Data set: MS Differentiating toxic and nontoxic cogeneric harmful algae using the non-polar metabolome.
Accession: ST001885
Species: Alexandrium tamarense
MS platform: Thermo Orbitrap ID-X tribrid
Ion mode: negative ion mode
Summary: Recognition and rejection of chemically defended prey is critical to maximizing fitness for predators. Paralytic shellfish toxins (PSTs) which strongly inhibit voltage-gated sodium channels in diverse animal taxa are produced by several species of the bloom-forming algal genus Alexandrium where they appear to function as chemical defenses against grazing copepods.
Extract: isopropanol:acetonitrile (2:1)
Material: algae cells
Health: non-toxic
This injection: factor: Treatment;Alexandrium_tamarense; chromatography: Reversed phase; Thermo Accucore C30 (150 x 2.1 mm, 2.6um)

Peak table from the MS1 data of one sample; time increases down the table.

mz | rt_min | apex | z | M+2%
972.627 | 3.91 | 2.7e5 | 1 | -
585.328 | 3.92 | 3.9e5 | - | -
837.585 | 3.92 | 2.4e5 | 1 | -
631.334 | 3.92 | 1.4e5 | - | -
875.562 | 3.92 | 1.4e5 | 1 | -
700.477 | 3.92 | 8.4e4 | - | -
669.450 | 3.93 | 2.3e5 | 1 | -
749.480 | 3.93 | 2.1e5 | 1 | -
1552.069 | 3.93 | 1.1e5 | 1 | 73
819.451 | 3.93 | 8.7e4 | - | -
983.503 | 3.94 | 4.1e5 | 1 | -
1615.129 | 3.94 | 3.4e5 | 1 | 48
158.975 | 3.94 | 2.4e5 | - | -
811.475 | 3.94 | 2.3e5 | 1 | 25
1487.983 | 3.94 | 1.3e5 | 1 | 43
862.626 | 3.94 | 9.4e4 | 1 | -
586.484 | 3.94 | 8.5e4 | - | -
622.460 | 3.94 | 7.6e4 | - | -
843.412 | 3.94 | 2.0e5 | 1 | -
1043.561 | 3.94 | 1.9e5 | 1 | -
1624.115 | 3.94 | 1.4e5 | 1 | 65
861.517 | 3.94 | 1.0e5 | 1 | -
543.458 | 3.94 | 8.4e4 | - | -
1074.593 | 3.94 | 8.0e4 | 1 | -
736.493 | 3.94 | 7.2e4 | - | -
975.515 | 3.95 | 2.0e5 | 1 | -
1433.002 | 3.95 | 1.8e5 | 1 | -
1013.514 | 3.95 | 1.1e5 | 1 | -
469.402 | 3.95 | 1.1e5 | - | -
878.528 | 3.96 | 3.4e5 | 1 | -
996.658 | 3.96 | 2.8e5 | 1 | -
871.558 | 3.96 | 1.8e5 | 1 | -
793.515 | 3.96 | 1.4e5 | - | -
674.476 | 3.96 | 1.3e5 | - | -
1167.927 | 3.96 | 1.1e5 | 1 | -
1460.023 | 3.96 | 1.1e5 | - | -
1123.665 | 3.96 | 1.0e5 | 1 | -
861.534 | 3.96 | 9.8e4 | - | -
913.498 | 3.96 | 8.0e4 | - | -
597.452 | 3.97 | 3.5e5 | 1 | -
1780.144 | 3.97 | 2.8e5 | 1 | 61
772.514 | 3.97 | 1.9e5 | 1 | -
863.530 | 3.97 | 1.7e5 | 1 | -
862.535 | 3.97 | 9.6e4 | - | -
800.569 | 3.97 | 8.9e4 | - | -
1040.901 | 3.97 | 8.0e4 | 1 | -
349.012 | 3.97 | 7.7e4 | - | -
887.534 | 3.97 | 7.4e4 | - | -
1685.012 | 3.97 | 7.3e4 | - | -
1654.054 | 3.98 | 2.1e5 | 1 | 59
951.507 | 3.98 | 1.4e5 | 1 | -
750.552 | 3.98 | 9.6e4 | - | -
1077.598 | 3.98 | 9.0e4 | 1 | -
351.007 | 3.98 | 8.4e4 | - | -
715.500 | 3.98 | 7.5e4 | - | -
1567.093 | 3.99 | 3.1e5 | 1 | 48
231.932 | 3.99 | 1.5e5 | - | -
1107.318 | 3.99 | 1.4e5 | 1 | -
864.546 | 3.99 | 1.1e5 | - | -
191.020 | 3.99 | 7.6e4 | - | -
988.520 | 4.00 | 2.9e5 | 1 | -
883.848 | 4.00 | 2.6e5 | 1 | 25
981.487 | 4.00 | 1.9e5 | 1 | -
909.580 | 4.00 | 1.1e5 | 1 | -
1066.918 | 4.00 | 8.0e4 | - | -
1409.959 | 4.01 | 2.7e5 | 1 | 53
784.574 | 4.01 | 2.4e5 | 1 | -
486.428 | 4.01 | 2.3e5 | 1 | -
786.530 | 4.01 | 1.5e5 | - | -
712.492 | 4.01 | 1.2e5 | 1 | -
835.605 | 4.01 | 8.7e4 | - | -
649.449 | 4.02 | 4.3e5 | 1 | -
911.482 | 4.02 | 1.9e5 | 1 | -
917.544 | 4.02 | 1.6e5 | 1 | -
835.569 | 4.02 | 1.3e5 | - | -
648.453 | 4.02 | 1.0e5 | - | -
969.524 | 4.03 | 3.1e5 | 1 | 19
949.570 | 4.03 | 2.0e5 | 1 | 24
1638.131 | 4.03 | 1.7e5 | 1 | 50
700.492 | 4.03 | 1.6e5 | - | -
762.501 | 4.03 | 8.2e4 | - | -
687.557 | 4.03 | 8.1e4 | - | -
914.598 | 4.03 | 7.8e4 | 1 | -
351.008 | 4.03 | 7.8e4 | - | -
368.998 | 4.03 | 7.3e4 | - | -
537.426 | 4.04 | 3.4e5 | 1 | -
850.569 | 4.04 | 1.1e5 | - | -
792.286 | 4.04 | 7.6e4 | - | -
1025.253 | 4.05 | 4.1e5 | 1 | 68
1080.933 | 4.05 | 3.6e5 | 1 | 26
839.514 | 4.05 | 2.4e5 | 1 | -
551.033 | 4.05 | 1.1e5 | - | -
1548.119 | 4.05 | 9.5e4 | 1 | 48
1621.187 | 4.05 | 9.2e4 | 1 | -
885.504 | 4.05 | 9.2e4 | 1 | -
1644.189 | 4.06 | 3.2e5 | 1 | 57
761.498 | 4.06 | 1.4e5 | - | -
925.566 | 4.06 | 1.2e5 | 1 | -
717.437 | 4.06 | 9.3e4 | - | -
401.005 | 4.06 | 7.9e4 | - | -
1174.765 | 4.06 | 7.7e4 | 1 | -
1712.188 | 4.06 | 2.2e5 | 1 | 55
1003.583 | 4.06 | 2.1e5 | 1 | -
1479.091 | 4.06 | 1.7e5 | 1 | 40
561.419 | 4.06 | 1.2e5 | - | -
1666.168 | 4.06 | 7.9e4 | 1 | -
1547.091 | 4.06 | 7.6e4 | - | -
675.046 | 4.06 | 7.3e4 | - | -
1221.783 | 4.07 | 1.4e5 | 1 | -
765.483 | 4.08 | 1.1e5 | 1 | -
957.565 | 4.08 | 1.0e5 | 1 | -
934.542 | 4.08 | 7.6e4 | - | -
1616.112 | 4.09 | 1.5e5 | 1 | 43
815.496 | 4.09 | 1.4e5 | 1 | -
724.480 | 4.09 | 1.3e5 | 1 | -
495.454 | 4.10 | 1.5e5 | 1 | -
649.484 | 4.10 | 1.1e5 | 1 | -
1030.522 | 4.10 | 9.6e4 | 1 | -
847.604 | 4.10 | 7.8e4 | - | -
861.502 | 4.11 | 4.6e5 | 1 | -
731.489 | 4.11 | 2.6e5 | 1 | -
774.500 | 4.11 | 1.5e5 | - | -
882.559 | 4.11 | 1.2e5 | - | -
929.489 | 4.11 | 9.6e4 | - | -
1041.545 | 4.11 | 9.0e4 | 1 | -
527.412 | 4.11 | 7.7e4 | - | -
382.994 | 4.11 | 7.6e4 | - | -
312.992 | 4.11 | 7.3e4 | - | -
254.987 | 4.11 | 7.3e4 | - | -
851.533 | 4.11 | 7.2e4 | - | -
775.496 | 4.12 | 4.4e5 | 1 | 24
873.537 | 4.12 | 4.0e5 | 1 | 17
1009.591 | 4.12 | 2.4e5 | 1 | -
750.496 | 4.12 | 1.6e5 | 1 | -
967.508 | 4.12 | 1.5e5 | 1 | -
701.500 | 4.12 | 1.3e5 | 1 | -
170.833 | 4.12 | 9.9e4 | - | -
991.581 | 4.12 | 9.1e4 | 1 | -
368.999 | 4.12 | 8.4e4 | - | -
745.482 | 4.12 | 8.2e4 | - | -
156.981 | 4.12 | 8.1e4 | - | -
159.975 | 4.13 | 2.1e5 | - | -
845.467 | 4.13 | 1.3e5 | 1 | -
721.460 | 4.13 | 1.1e5 | - | -
935.555 | 4.13 | 1.1e5 | - | -
200.859 | 4.13 | 9.4e4 | - | -
1034.525 | 4.14 | 2.8e5 | 1 | -
767.532 | 4.14 | 2.2e5 | 1 | -
632.489 | 4.14 | 2.1e5 | 1 | -
892.535 | 4.14 | 1.2e5 | - | -
719.466 | 4.14 | 1.2e5 | - | -
1461.053 | 4.14 | 1.1e5 | - | -
733.502 | 4.15 | 4.0e5 | 1 | -
759.518 | 4.15 | 3.2e5 | 1 | -
1059.592 | 4.15 | 1.6e5 | 1 | -
893.544 | 4.15 | 1.4e5 | 1 | -
1571.054 | 4.15 | 1.1e5 | 1 | 82
1043.561 | 4.15 | 8.7e4 | 1 | -
938.529 | 4.15 | 8.5e4 | 1 | -
451.002 | 4.15 | 8.0e4 | - | -
1009.555 | 4.15 | 8.0e4 | 1 | -
776.532 | 4.16 | 1.5e5 | 1 | -
958.511 | 4.16 | 1.3e5 | 1 | -
645.450 | 4.16 | 8.2e4 | - | -
817.548 | 4.16 | 8.2e4 | - | -
889.549 | 4.17 | 3.7e5 | 1 | 20
812.509 | 4.17 | 2.7e5 | 1 | 40
1600.076 | 4.17 | 1.4e5 | 1 | 68
600.499 | 4.17 | 7.5e4 | - | -
936.515 | 4.18 | 3.7e5 | 1 | -
858.610 | 4.18 | 2.7e5 | 1 | -
762.508 | 4.18 | 2.7e5 | 1 | -
636.476 | 4.18 | 1.8e5 | - | -
714.493 | 4.18 | 3.0e5 | 1 | -
856.511 | 4.18 | 1.2e5 | 1 | -
760.483 | 4.19 | 1.6e5 | 1 | -
226.995 | 4.19 | 1.1e5 | - | -
351.008 | 4.19 | 1.0e5 | - | -
180.989 | 4.19 | 8.7e4 | - | -
283.001 | 4.19 | 8.0e4 | - | -
852.584 | 4.19 | 7.8e4 | - | -
870.610 | 4.20 | 2.6e5 | 1 | -
764.567 | 4.20 | 1.5e5 | 1 | -
1000.635 | 4.20 | 9.2e4 | 1 | -
262.995 | 4.20 | 7.8e4 | - | -
284.997 | 4.20 | 7.5e4 | - | -
838.569 | 4.21 | 4.4e5 | 1 | 13
849.585 | 4.21 | 1.6e5 | 1 | -
259.002 | 4.21 | 1.5e5 | - | -
583.414 | 4.21 | 1.1e5 | - | -
861.560 | 4.21 | 1.0e5 | 1 | -
924.552 | 4.21 | 9.7e4 | 1 | -
961.611 | 4.21 | 9.5e4 | - | -
870.592 | 4.21 | 9.0e4 | - | -
906.556 | 4.21 | 8.0e4 | 1 | -
194.989 | 4.21 | 7.7e4 | - | -
350.988 | 4.21 | 7.1e4 | - | -
724.573 | 4.22 | 3.1e5 | 1 | -
800.545 | 4.22 | 2.3e5 | 1 | 39
792.561 | 4.22 | 1.4e5 | - | -
